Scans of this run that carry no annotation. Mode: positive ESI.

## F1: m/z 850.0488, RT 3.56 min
MAJOR, over 20%: 850.037 / 808.002 | MINOR, up to 20%: 848.372 / 808.997 / 807.932 / 691.992 / 675.984 / 661.436 / 660.815 / 621.759 / 543.969 / 539.393 / 339.940 / 337.036 / 299.931 / 286.139 / 225.931 / 217.073

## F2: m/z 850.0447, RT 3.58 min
MAJOR, over 20%: 809.002 / 808.003 | MINOR, up to 20%: 850.042 / 643.295 / 632.607 / 604.888 / 598.939 / 451.961 / 363.133 / 355.016 / 339.946 / 299.925 / 245.937 / 215.913 / 212.920 / 185.949 / 152.036 / 143.080

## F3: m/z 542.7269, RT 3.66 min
MAJOR, over 20%: 526.510 / 507.498 / 498.493 | MINOR, up to 20%: 542.723 / 519.003 / 498.996 / 480.981 / 477.220 / 449.048 / 372.081 / 365.150 / 359.972 / 351.037 / 329.159 / 328.204 / 305.080 / 238.890 / 197.971

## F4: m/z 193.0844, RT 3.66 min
MAJOR, over 20%: 193.084 | MINOR, up to 20%: 188.980 / 184.983 / 176.005 / 175.103 / 175.032 / 174.975 / 169.979 / 169.958 / 169.087 / 165.009 / 163.085 / 161.038 / 151.934 / 135.045 / 105.033 / 99.046 / 93.986

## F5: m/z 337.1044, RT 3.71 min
MAJOR, over 20%: 337.107 / 190.075 | MINOR, up to 20%: 331.227 / 260.867 / 242.122 / 228.975 / 227.117 / 221.116 / 219.012 / 204.986 / 193.080 / 188.000 / 169.016 / 166.087 / 147.983 / 120.967 / 118.064 / 113.999

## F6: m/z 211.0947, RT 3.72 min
MAJOR, over 20%: 211.096 / 123.042 | MINOR, up to 20%: 205.030 / 192.121 / 181.047 / 171.051 / 167.062 / 167.022 / 166.095 / 151.074 / 149.034 / 130.049 / 125.989 / 120.079 / 116.000 / 100.993 / 90.057 / 84.967

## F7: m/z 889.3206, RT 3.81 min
MAJOR, over 20%: 850.852 / 850.355 / 849.846 / 849.343 / 246.154 / 158.092 / 136.076 | MINOR, up to 20%: 885.572 / 874.423 / 824.269 / 637.564 / 579.796 / 348.139 / 346.090 / 217.087 / 196.021 / 159.078 / 141.065

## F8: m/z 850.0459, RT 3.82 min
MAJOR, over 20%: 848.392 / 808.999 / 807.999 | MINOR, up to 20%: 675.978 / 618.795 / 612.265 / 574.782 / 414.205 / 245.942 / 243.145 / 238.953 / 230.922 / 217.081 / 197.169 / 175.984 / 144.066 / 129.104 / 127.088

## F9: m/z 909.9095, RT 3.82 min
MAJOR, over 20%: 909.920 / 907.813 / 874.547 / 868.315 / 825.129 / 745.870 / 699.956 / 691.499 / 644.198 / 629.820 / 619.777 / 579.256 / 515.823 / 386.745 / 246.154 / 155.079 / 145.067 / 127.089

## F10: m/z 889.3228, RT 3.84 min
MAJOR, over 20%: 879.247 / 850.338 / 849.339 / 834.858 / 824.272 / 603.495 / 484.901 / 251.120 / 246.157 / 231.054 / 116.070 | MINOR, up to 20%: 851.287 / 849.854 / 550.122 / 519.982 / 368.195 / 256.103 / 123.043

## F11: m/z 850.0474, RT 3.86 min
MAJOR, over 20%: 850.048 / 809.011 / 807.998 | MINOR, up to 20%: 848.395 / 816.412 / 690.323 / 689.494 / 675.981 / 563.964 / 538.400 / 365.043 / 331.036 / 319.933 / 232.920 / 227.929 / 227.075 / 226.925 / 204.064

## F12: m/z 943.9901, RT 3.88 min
MAJOR, over 20%: 943.981 / 942.393 / 695.833 / 672.214 / 600.948 / 565.865 / 564.529 / 396.985 / 395.013 / 386.163 / 351.112 / 345.104 / 324.030 / 306.008 / 214.115 / 147.079 / 143.116 | MINOR, up to 20%: 166.085

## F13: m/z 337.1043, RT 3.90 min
MAJOR, over 20%: 337.109 | MINOR, up to 20%: 317.009 / 281.054 / 274.896 / 265.074 / 259.984 / 247.098 / 240.147 / 184.993 / 181.969 / 166.089 / 166.047 / 157.936 / 147.004 / 134.956 / 131.071 / 129.058 / 120.083

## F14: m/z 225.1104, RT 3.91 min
MAJOR, over 20%: 225.112 / 203.023 / 189.015 / 182.950 / 159.969 / 149.099 / 147.049 / 115.057 | MINOR, up to 20%: 205.092 / 194.046 / 174.942 / 166.053 / 163.032 / 157.070 / 150.979 / 141.962 / 141.941 / 111.979

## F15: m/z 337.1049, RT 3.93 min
MAJOR, over 20%: 337.102 | MINOR, up to 20%: 318.135 / 309.111 / 297.042 / 287.097 / 281.108 / 265.176 / 264.897 / 239.020 / 227.059 / 218.038 / 209.076 / 191.012 / 184.985 / 175.120 / 147.048 / 146.064 / 84.961

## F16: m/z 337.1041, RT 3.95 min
MAJOR, over 20%: 337.103 | MINOR, up to 20%: 294.134 / 264.033 / 220.099 / 219.999 / 212.075 / 208.984 / 202.055 / 194.991 / 193.084 / 192.045 / 177.011 / 171.009 / 165.087 / 161.098 / 154.093 / 147.043 / 122.028

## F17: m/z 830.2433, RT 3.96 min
MAJOR, over 20%: 791.260 / 790.769 / 790.261 | MINOR, up to 20%: 792.756 / 781.762 / 772.378 / 715.216 / 592.155 / 401.168 / 365.110 / 357.083 / 344.422 / 335.058 / 317.157 / 218.077 / 206.122 / 205.080 / 173.093

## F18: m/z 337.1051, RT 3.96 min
MAJOR, over 20%: 337.101 | MINOR, up to 20%: 275.103 / 237.101 / 229.064 / 224.978 / 216.131 / 212.058 / 209.088 / 199.088 / 183.000 / 174.968 / 164.920 / 162.025 / 139.006 / 125.063 / 120.082 / 115.078 / 86.095

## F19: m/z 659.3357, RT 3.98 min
MAJOR, over 20%: 659.330 / 335.094 | MINOR, up to 20%: 650.898 / 641.316 / 637.532 / 565.618 / 528.242 / 510.236 / 500.245 / 396.095 / 352.124 / 349.139 / 283.106 / 252.054 / 226.082 / 224.069 / 222.135 / 127.051

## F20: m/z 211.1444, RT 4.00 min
MAJOR, over 20%: 211.143 | MINOR, up to 20%: 194.155 / 194.117 / 190.092 / 183.149 / 171.974 / 170.918 / 162.086 / 156.936 / 156.004 / 147.983 / 146.997 / 128.989 / 120.085 / 116.031 / 100.992 / 88.909 / 86.096

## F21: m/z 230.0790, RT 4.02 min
MAJOR, over 20%: 230.079 | MINOR, up to 20%: 211.066 / 207.961 / 196.957 / 195.038 / 189.971 / 172.950 / 162.976 / 161.028 / 159.978 / 143.058 / 136.929 / 128.950 / 127.041 / 116.989 / 115.074 / 100.989 / 88.020

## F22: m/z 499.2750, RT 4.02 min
MAJOR, over 20%: 499.276 / 497.233 / 202.057 / 89.060 | MINOR, up to 20%: 425.999 / 401.689 / 379.193 / 362.180 / 357.155 / 346.080 / 306.175 / 298.922 / 249.060 / 244.131 / 181.022 / 177.114 / 175.096 / 155.070

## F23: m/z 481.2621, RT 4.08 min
MAJOR, over 20%: 481.264 | MINOR, up to 20%: 479.237 / 460.196 / 420.447 / 417.703 / 402.169 / 377.117 / 372.127 / 348.148 / 293.975 / 284.040 / 279.205 / 271.111 / 257.056 / 206.082 / 197.057 / 162.017 / 129.102

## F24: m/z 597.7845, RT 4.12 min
MAJOR, over 20%: 597.779 / 565.891 / 563.882 / 536.253 / 526.881 / 526.538 / 525.250 / 505.229 / 301.154 / 265.057 / 217.081 / 189.085 / 175.108 / 86.097 | MINOR, up to 20%: 593.613 / 579.699 / 184.079 / 155.042

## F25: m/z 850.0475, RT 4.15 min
MAJOR, over 20%: 808.006 | MINOR, up to 20%: 832.421 / 820.913 / 811.263 / 808.989 / 800.301 / 701.026 / 675.966 / 538.153 / 441.243 / 411.934 / 401.073 / 284.083 / 227.927 / 216.092 / 203.097 / 153.069 / 129.102

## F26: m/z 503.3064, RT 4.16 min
MAJOR, over 20%: 503.305 / 177.113 / 133.088 / 89.061 | MINOR, up to 20%: 459.278 / 415.254 / 371.224 / 353.219 / 309.189 / 309.128 / 283.174 / 265.165 / 221.138 / 219.129 / 178.116 / 175.095 / 134.091 / 90.064

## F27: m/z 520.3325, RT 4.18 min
MAJOR, over 20%: 520.331 / 507.494 / 503.303 / 177.114 / 133.088 / 89.061 | MINOR, up to 20%: 504.304 / 498.487 / 439.205 / 383.878 / 336.182 / 327.199 / 315.924 / 309.191 / 271.123 / 265.165 / 248.137 / 175.097

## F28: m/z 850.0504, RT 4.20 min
MAJOR, over 20%: 850.053 / 807.998 | MINOR, up to 20%: 809.037 / 808.987 / 721.293 / 704.747 / 682.028 / 675.985 / 585.384 / 554.258 / 423.030 / 387.732 / 299.933 / 297.934 / 245.935 / 238.156 / 165.944 / 129.103

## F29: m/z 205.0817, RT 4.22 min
MAJOR, over 20%: 205.081 / 188.072 / 164.040 | MINOR, up to 20%: 189.082 / 183.006 / 169.092 / 165.040 / 163.032 / 160.054 / 159.094 / 153.075 / 146.063 / 146.038 / 136.027 / 132.086 / 131.066 / 123.115 / 118.067

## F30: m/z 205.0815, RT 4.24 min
MAJOR, over 20%: 205.080 / 164.042 | MINOR, up to 20%: 188.070 / 178.125 / 166.038 / 165.044 / 163.035 / 146.061 / 131.063 / 99.044

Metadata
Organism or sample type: Mus musculus
Instrument: maXis 4G
Dose: undiluted
Setting: germ-free
Material: peripheral blood plasma
Extract: methanol
Project: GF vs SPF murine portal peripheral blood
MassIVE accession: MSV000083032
